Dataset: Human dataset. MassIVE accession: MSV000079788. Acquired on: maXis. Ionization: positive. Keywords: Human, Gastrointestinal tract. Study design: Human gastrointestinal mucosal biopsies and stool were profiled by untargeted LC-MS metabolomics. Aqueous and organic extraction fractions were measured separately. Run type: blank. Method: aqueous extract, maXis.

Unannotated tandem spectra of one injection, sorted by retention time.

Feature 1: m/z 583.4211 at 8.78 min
High, 30-100%: 329.1992, 327.1844, 309.1707, 311.1895, 315.1873, 317.2042, 330.2014, 312.1938
Mid, 10-30%: 294.2058, 347.2152, 293.1772, 310.1722, 558.0154, 295.1822, 345.1904, 293.2072, 315.2246, 333.2015, 387.2294, 319.2170, 313.2016, 320.2217, 583.4217, 289.1515, 316.1950, 469.2482, 257.1742, 329.1404, 278.1127, 296.2376, 312.1534, 397.1374, 521.1841, 581.4136, 295.2195, 337.1354

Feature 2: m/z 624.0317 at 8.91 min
High, 30-100%: 622.0286
Mid, 10-30%: 540.0045
Low, 0-10%: 477.9876, 558.0140, 455.9851, 393.9688, 322.2694, 475.9914, 415.9706, 624.0319, 331.9519

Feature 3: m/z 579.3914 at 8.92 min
High, 30-100%: 293.2088, 345.1926, 327.1801, 309.1726, 311.1908
Mid, 10-30%: 322.2677, 346.1950, 294.2092, 328.1856, 307.2181, 325.1915
Low, 0-10%: 249.1631, 236.1408, 240.1100, 243.0450, 313.2129, 195.1017, 579.3854, 577.8743, 121.0622, 187.0623, 347.2072, 299.1552, 197.1813, 421.1098, 333.8332, 279.2288, 338.2313, 354.2188, 135.1037, 177.1205, 235.2070, 275.1579, 323.2738, 133.0925, 295.2207

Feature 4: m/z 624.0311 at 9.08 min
High, 30-100%: 622.0287
Mid, 10-30%: 540.0043
Low, 0-10%: 477.9872, 558.0139, 475.9915, 455.9839, 393.9689, 413.9748, 624.0306

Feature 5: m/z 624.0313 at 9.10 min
High, 30-100%: 622.0287
Mid, 10-30%: 540.0038
Low, 0-10%: 477.9875, 558.0137, 393.9693, 475.9918, 455.9854, 624.0317

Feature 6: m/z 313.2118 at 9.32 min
High, 30-100%: 313.2116
Mid, 10-30%: 237.1642, 209.0385
Low, 0-10%: 254.1104, 311.1941, 149.0574, 221.1339, 133.1033, 195.1248, 183.1209, 169.1001, 235.2100, 149.0338, 147.1174, 211.1418, 163.0362, 253.1045, 107.0638, 139.0751, 141.0950, 124.9621, 129.0633, 146.9848, 164.1490, 193.1381, 227.0569, 122.9857, 155.1040, 157.0963, 159.1125, 164.0759, 201.1238, 119.0476, 149.1011, 205.1938, 265.1510

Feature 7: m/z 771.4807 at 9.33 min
High, 30-100%: 771.4834
Low, 0-10%: 371.1762, 292.2314, 138.9100, 326.3898, 767.5365, 519.0398, 685.3699, 247.2098, 337.1025, 299.1345, 121.0644, 525.3628, 347.2177, 253.0121, 336.0413, 377.1878, 462.1617, 594.1963, 646.4756, 733.2996, 293.2096, 768.6063, 479.2259, 508.2863, 355.2153, 623.3862, 189.0030, 365.1556, 303.1461, 349.1292, 419.2110, 690.9273, 728.9357, 207.1403, 533.2745

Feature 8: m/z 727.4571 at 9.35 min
High, 30-100%: 727.4554
Low, 0-10%: 230.1134, 365.2241, 527.3445, 461.1625, 371.1800, 307.1942, 387.1747, 425.1865, 217.1572, 470.2713, 529.3582, 177.1120, 605.2465, 171.0330, 531.3026, 703.9989, 426.0805, 465.3381, 286.0987, 293.2369, 427.2480, 725.3401, 373.2424, 443.1697, 531.2385, 369.1031, 355.2133, 386.0569, 391.1430, 428.0934, 496.1832, 135.1014, 248.1382, 351.2852, 401.1166

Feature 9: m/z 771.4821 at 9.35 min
High, 30-100%: 771.4828
Low, 0-10%: 177.1093, 315.1828, 371.1581, 175.0940, 327.1816, 309.1796, 148.1004, 473.1749, 164.9377, 205.1084, 531.2202, 164.9198, 531.1102, 767.5268, 331.1149, 421.2281, 254.1422, 290.1543, 701.4012, 351.1585, 391.1863, 405.2636, 597.6708, 247.2036, 250.2091, 382.2155, 756.3118, 432.0756, 687.6136, 738.9252, 403.1375, 470.0841, 530.4279, 600.3904, 731.4228

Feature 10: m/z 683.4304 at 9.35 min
High, 30-100%: 683.4308
Mid, 10-30%: 275.1524
Low, 0-10%: 276.1512, 258.1394, 315.1828, 411.2372, 327.1816, 257.1430, 439.3054, 321.2334, 651.3419, 293.2203, 336.3038, 413.2538, 617.3807, 404.1519, 293.1665, 186.1310, 622.0306, 245.1517, 385.2020, 352.2508, 398.2434, 415.1957, 413.1730, 200.0949, 483.0979, 672.7612, 277.2137, 337.0515, 127.0350, 425.0882, 269.1246, 335.1420, 262.2194, 421.0935

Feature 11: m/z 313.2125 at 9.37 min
High, 30-100%: 313.2109, 149.0222
Mid, 10-30%: 91.0538
Low, 0-10%: 186.1012, 175.1134, 167.0763, 150.0245, 257.1520, 120.0823, 275.1510, 271.0970, 110.1066, 139.0788, 167.0403, 267.0277, 211.1535, 235.2193, 135.0575, 266.9076, 123.0806, 299.0522, 149.1293, 153.0518, 298.1356, 109.0994, 115.1118, 136.0480, 173.1301, 199.1457, 227.1110, 291.1236, 212.2004, 273.1206, 100.9385, 279.1847, 182.1230

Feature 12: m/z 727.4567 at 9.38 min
High, 30-100%: 727.4568
Low, 0-10%: 335.1236, 248.2040, 177.1114, 641.3398, 642.3494, 447.2172, 275.1441, 353.2068, 142.9489, 270.7468, 164.1193, 153.0149, 210.1271, 259.1417, 179.1415, 318.6792, 671.3856, 349.2541, 134.0867, 345.2051, 568.1678, 463.2421, 216.1245, 313.1465, 133.0820, 362.2256, 371.1719, 383.0867, 402.1286, 457.1605, 237.1439, 297.2434, 572.3117, 723.5419, 287.1488

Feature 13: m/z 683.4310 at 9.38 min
High, 30-100%: 683.4316
Mid, 10-30%: 335.1251
Low, 0-10%: 369.1085, 370.1094, 133.0847, 336.1268, 369.1646, 413.2671, 125.0711, 276.1562, 373.2645, 597.3278, 495.3247, 240.1296, 681.4792, 373.2030, 355.2144, 293.2412, 369.1984, 409.8103, 333.1814, 440.3123, 443.9360, 183.1115, 506.0126, 535.2505, 582.2935, 278.2157, 372.7111, 309.1711, 374.2130, 389.1505, 183.0469, 327.1802, 74.9379, 210.9427

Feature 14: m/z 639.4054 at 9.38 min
High, 30-100%: 639.4050
Mid, 10-30%: 335.1235
Low, 0-10%: 327.2258, 293.2057, 327.1873, 315.1869, 336.1304, 328.2335, 149.0231, 205.0840, 553.2993, 155.0650, 206.0861, 375.2025, 328.1927, 331.2203, 235.0730, 313.1403, 183.0012, 494.2724, 367.2290, 557.2379, 297.0583, 323.1898, 165.0961, 419.2072, 338.1493, 365.2242, 582.4279, 221.9996, 310.1953, 359.2046, 371.1599, 401.1290, 247.2029, 497.2245

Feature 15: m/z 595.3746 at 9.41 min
High, 30-100%: 595.3749
Mid, 10-30%: 301.1382
Low, 0-10%: 319.2227, 313.2085, 335.1210, 297.0597, 142.0641, 320.2242, 283.2200, 336.1230, 170.0898, 271.1446, 331.1703, 316.1883, 353.2048, 378.2292, 253.0014, 509.2679, 91.0592, 303.1759, 312.3680, 341.1660, 593.3605, 277.1443, 405.1336, 146.9914, 290.0446, 361.2634, 149.0203, 293.2119, 309.1058, 492.3273, 233.2195, 307.2830, 399.1584, 228.1335

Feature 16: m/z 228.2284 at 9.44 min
High, 30-100%: 228.2283
Mid, 10-30%: 196.9717, 140.9817, 178.9738, 219.9856, 206.9693, 102.0886, 168.0787, 148.0843, 185.1054, 157.0997, 208.9597, 193.9769, 200.1407, 97.0651
Low, 0-10%: 169.0991, 191.1744, 95.0895, 150.9768, 144.1344, 198.9658, 116.1018, 172.0792, 207.9458, 130.1216, 142.9806, 125.0876, 138.0805, 168.9890, 172.9787, 166.9794, 170.1045, 216.9745, 159.1168, 197.9814, 157.9654

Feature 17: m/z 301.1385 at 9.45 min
High, 30-100%: 301.1370
Mid, 10-30%: 245.0739, 187.0197, 107.0813, 142.0752, 135.1140, 283.0980, 145.0116, 253.0690, 203.1780, 242.0923, 117.0230, 243.2595
Low, 0-10%: 121.0261, 143.1363, 266.2590, 173.0544, 149.0463, 247.2368, 129.0175, 161.0710, 235.0615, 249.8986, 111.9991, 96.0904, 109.0992, 275.0721, 97.0632, 283.2377, 139.1102, 189.1625, 190.0822, 125.0988, 133.1044, 265.0441, 138.9485

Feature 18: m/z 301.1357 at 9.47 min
High, 30-100%: 301.1320
Mid, 10-30%: 163.0018, 135.1131, 121.1012, 271.0786, 201.1205, 253.0698, 257.2127, 235.0622, 184.1575, 174.0367, 261.0313, 121.0287, 283.1976, 149.0454, 197.0426, 181.0150, 180.1015, 213.1663, 248.9691, 175.0688, 131.0372, 197.0984
Low, 0-10%: 142.0803, 121.9621, 139.0098, 143.0819, 164.9848, 212.0620, 283.0404, 143.0011, 149.0174, 163.1443, 272.0855, 167.1441, 222.0386

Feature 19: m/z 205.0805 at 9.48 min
High, 30-100%: 149.0189
Mid, 10-30%: 121.0264, 150.0228
Low, 0-10%: 148.9673, 182.9833, 122.0283, 165.9760, 93.0309, 193.9733

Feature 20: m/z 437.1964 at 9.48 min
High, 30-100%: 297.0561, 195.0072, 279.0453, 261.0349, 222.9850, 271.0779, 353.1162, 235.0547, 253.0668, 204.0114, 409.1776, 204.9747
Mid, 10-30%: 186.0015, 240.9953, 217.0470, 223.0379, 315.0680, 370.9944, 265.0662, 149.0191, 131.0340, 197.0056, 427.0582, 113.0247, 335.1080, 251.0654, 232.0423, 262.0403, 298.0606
Low, 0-10%: 409.0425, 354.1217, 259.0063, 162.9986, 160.9863, 176.9964, 272.0853

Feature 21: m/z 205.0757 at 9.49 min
High, 30-100%: 149.0157, 121.0218
Mid, 10-30%: 150.0183
Low, 0-10%: 93.0262, 147.9589, 183.9805, 165.9733, 167.0249, 122.0235, 151.0219, 150.9793, 193.9678, 111.9675, 130.9865, 194.9552, 166.9989

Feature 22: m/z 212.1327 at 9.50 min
High, 30-100%: 120.0748, 212.1320, 170.0871
Mid, 10-30%: 169.0795, 121.0776
Low, 0-10%: 135.0965, 168.0718, 171.0903, 93.0524, 153.0609, 134.0901, 103.0480, 119.0681, 152.0540, 92.0447, 107.0793

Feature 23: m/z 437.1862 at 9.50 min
High, 30-100%: 297.0490, 279.0393, 195.0019, 261.0297, 253.0617, 235.0509, 271.0709
Mid, 10-30%: 409.1671, 204.0093, 204.9693, 240.9882, 222.9798, 217.0403, 315.0580, 185.9980, 335.0981, 149.0152, 353.1071, 223.0296, 427.0461, 251.0637, 265.0614, 160.9837, 370.9850
Low, 0-10%: 205.0126, 301.1256, 298.0510, 283.0739, 196.9993, 232.0387, 280.0431, 391.1591, 131.0328, 283.0371, 354.1109, 260.0658

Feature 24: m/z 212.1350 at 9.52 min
High, 30-100%: 120.0763, 212.1344
Mid, 10-30%: 170.0894, 169.0812, 121.0786
Low, 0-10%: 168.0739, 135.0987, 93.0538, 134.0894, 119.0679, 171.0914, 103.0510, 92.0466, 153.0631, 152.0554

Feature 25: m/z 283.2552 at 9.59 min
High, 30-100%: 107.0829, 163.1445, 135.1138, 149.1293, 150.0213, 139.1090, 151.0244, 95.0832, 109.0987, 111.0774, 123.1135, 121.0984
Mid, 10-30%: 149.0167, 153.1227, 125.0932, 191.1715, 91.0511, 97.0993, 247.2313, 177.1584, 111.1117, 205.1971, 72.9536, 181.1531, 97.0620, 187.1508, 150.1337, 182.1136, 266.1522, 192.1801, 52.0413, 96.0852, 155.0820, 166.1746, 121.0400, 182.1539

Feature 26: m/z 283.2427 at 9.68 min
High, 30-100%: 135.1068, 149.1216, 121.0922, 107.0783, 109.0928, 163.1358, 153.1157, 95.0791, 111.0722, 139.1011, 93.0629, 177.1504, 97.0586, 125.0865
Mid, 10-30%: 191.1639, 247.2234, 181.1445, 91.0469, 97.0934, 167.1302, 111.1087, 205.1788, 105.0621, 108.0813, 137.1225, 195.1574, 123.1074, 136.1095, 150.1256, 122.0944
Low, 0-10%: 165.1516, 151.1383, 168.1306, 209.1733, 265.2339, 164.1368

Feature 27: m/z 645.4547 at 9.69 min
High, 30-100%: 345.2113
Mid, 10-30%: 343.1973, 346.2151
Low, 0-10%: 347.2234, 344.2017, 323.2335, 346.2625, 367.2532, 342.1875, 247.2232

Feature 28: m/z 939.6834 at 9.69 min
High, 30-100%: 639.4391, 640.4421, 357.2043
Mid, 10-30%: 339.1943, 375.2115
Low, 0-10%: 641.4437, 637.4233, 358.2074, 355.1878, 343.1946, 638.4261, 340.1967, 376.2155

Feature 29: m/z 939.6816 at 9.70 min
High, 30-100%: 639.4374, 357.2040, 640.4408
Mid, 10-30%: 339.1946, 375.2126
Low, 0-10%: 637.4208, 641.4430, 358.2064, 355.1881, 343.1946, 638.4224, 337.1787, 340.1977, 376.2155

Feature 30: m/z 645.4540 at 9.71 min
High, 30-100%: 345.2106
Mid, 10-30%: 343.1955, 346.2137
Low, 0-10%: 347.2218, 323.2312, 344.2006, 341.2390, 367.2528

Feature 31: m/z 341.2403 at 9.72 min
High, 30-100%: 341.2396, 339.1928
Mid, 10-30%: 321.1859, 322.1871
Low, 0-10%: 301.1194, 159.1030, 97.0982, 205.1875, 251.1068, 125.0176, 331.1884, 337.1746, 321.2373, 302.1251, 320.8064, 191.0718, 132.0752, 139.8433, 240.2141, 274.1272, 116.1143, 125.0909, 137.0020, 152.9620, 214.1118, 217.0575, 299.1748, 325.1744, 149.1218, 155.0711, 182.0802, 312.2170, 95.0778, 109.0914, 150.0629, 309.1619

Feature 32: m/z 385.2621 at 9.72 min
High, 30-100%: 385.2626
Low, 0-10%: 339.1914, 170.9979, 340.1992, 321.1859, 357.1968, 208.9057, 325.3043, 182.1446, 339.2751, 137.0113, 147.1116, 101.0530, 155.0127, 251.1257, 169.1103, 335.9224, 82.9585, 308.0549, 152.1028, 202.9840, 246.1298, 337.1330, 125.0243, 191.9879, 201.1475, 313.8311, 383.1109, 383.2197, 123.0342, 217.0888, 237.0930, 294.0911, 146.9959, 273.3006, 331.0982

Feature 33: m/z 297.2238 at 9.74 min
High, 30-100%: 297.2237, 95.0810
Mid, 10-30%: 235.2260, 109.0964, 135.1144, 281.2325, 91.0486, 163.1398
Low, 0-10%: 291.1834, 105.0676, 271.1813, 167.1294, 282.1374, 183.1210, 150.9732, 175.1378, 263.2174, 121.0938, 137.1285, 158.1815, 220.1943, 189.1553, 217.0613, 277.0820, 97.0044, 127.9487, 249.1317, 157.0510, 161.1209, 151.1380, 159.1046, 207.0498, 231.1140, 170.9802, 238.2105, 256.1200

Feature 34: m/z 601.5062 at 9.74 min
High, 30-100%: 283.2477, 265.2381, 247.2285
Mid, 10-30%: 301.1239, 153.1186, 266.2408, 284.2509, 149.1240, 163.1391, 135.1092, 181.1487, 139.1038, 167.1335, 248.2316, 177.1538, 195.1631, 191.1683
Low, 0-10%: 185.1436, 121.0947, 171.1287, 157.1130, 199.1581, 209.1784, 213.1724, 125.0893, 109.0954, 143.0981, 227.1877, 223.1922, 95.0807, 129.0838, 205.1838, 107.0795, 97.0962, 111.1109, 302.1289

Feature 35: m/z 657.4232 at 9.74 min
High, 30-100%: 355.1733, 337.1633
Mid, 10-30%: 357.1748, 356.1751, 336.1644, 339.1629, 354.1758, 338.1664, 299.0969, 285.0844, 373.1678, 188.9946
Low, 0-10%: 201.0274, 335.1474, 655.4176, 341.1600, 170.9864, 358.1801, 275.0636, 199.0150, 271.0713, 185.0016, 340.1641, 375.1747, 203.0139, 217.0258, 213.0296, 172.9825, 301.0959, 241.0567, 184.9756, 287.0772, 353.1630, 372.1826, 391.1782, 195.0531

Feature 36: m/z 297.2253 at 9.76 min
High, 30-100%: 297.2223, 109.0931
Mid, 10-30%: 243.2044, 235.2295, 95.0821, 137.1243, 155.0777, 207.1652, 131.0771, 119.0791, 234.2127, 111.1091, 110.0977, 136.1160
Low, 0-10%: 149.1251, 107.0814, 148.9803, 189.1611, 263.2320, 135.1089, 187.0103, 222.1049, 229.0849, 91.0498, 161.0912, 179.1439, 255.1138, 134.0944, 143.1404, 137.0917, 147.1128, 165.1537, 193.1853, 133.0965, 151.9549, 159.1086

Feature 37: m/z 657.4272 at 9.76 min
High, 30-100%: 355.1743, 337.1645, 339.1647
Mid, 10-30%: 338.1675, 356.1761, 354.1779, 336.1667, 357.1752, 335.1504, 188.9958, 285.0862, 271.0704, 657.4326, 359.1719, 655.4194, 373.1727
Low, 0-10%: 341.1595, 299.0992, 201.0313, 185.0018, 340.1648, 372.1825, 198.9877, 186.9989, 174.9863, 199.0169, 273.0694, 170.9874, 167.0286, 229.0247, 297.1116, 287.0817, 243.0514, 358.1758, 190.9889, 275.0608

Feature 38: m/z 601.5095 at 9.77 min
High, 30-100%: 283.2488, 265.2389, 247.2296, 301.1258
Mid, 10-30%: 149.1250, 266.2421, 284.2518, 153.1194, 163.1395, 167.1343, 135.1099, 181.1488, 177.1550, 139.1049, 209.1790, 191.1692, 195.1650, 248.2315, 171.1294, 199.1582
Low, 0-10%: 121.0950, 125.0901, 227.1893, 213.1741, 185.1440, 302.1289, 111.0750, 157.1133, 143.0988, 129.0844, 299.2427, 109.0957, 111.1115, 321.2245, 137.1252, 151.1393

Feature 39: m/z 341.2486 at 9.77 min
High, 30-100%: 339.2050, 341.2503, 321.1937
Mid, 10-30%: 322.1938, 205.1902, 95.0803, 163.1471, 301.1229, 289.1465, 295.1839, 167.0300, 180.8213, 121.0589, 233.1280, 183.0977, 241.1443, 290.1309, 109.0964, 125.9450, 199.0540, 251.9741, 335.2140, 338.1501, 156.9696, 236.9922, 234.1215, 120.8840, 135.1044, 149.1230, 160.9644, 173.0693, 229.0728, 121.0991, 201.1500, 223.0806, 131.0755

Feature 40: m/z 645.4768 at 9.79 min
High, 30-100%: 345.2229, 343.2073
Mid, 10-30%: 346.2289, 344.2103, 321.2239, 347.2409, 350.2874, 345.1853
Low, 0-10%: 348.2440, 347.2044, 349.2572, 299.1809, 327.2108, 375.2390, 297.2257, 350.2522, 339.2049, 323.2464, 367.2766, 305.2311, 324.2497, 265.2414, 300.1841, 376.2278, 194.0273, 361.1855, 162.9837, 304.1260, 322.2346, 434.7001, 276.3355, 365.1274, 223.1422, 251.1537, 325.2086, 326.2094
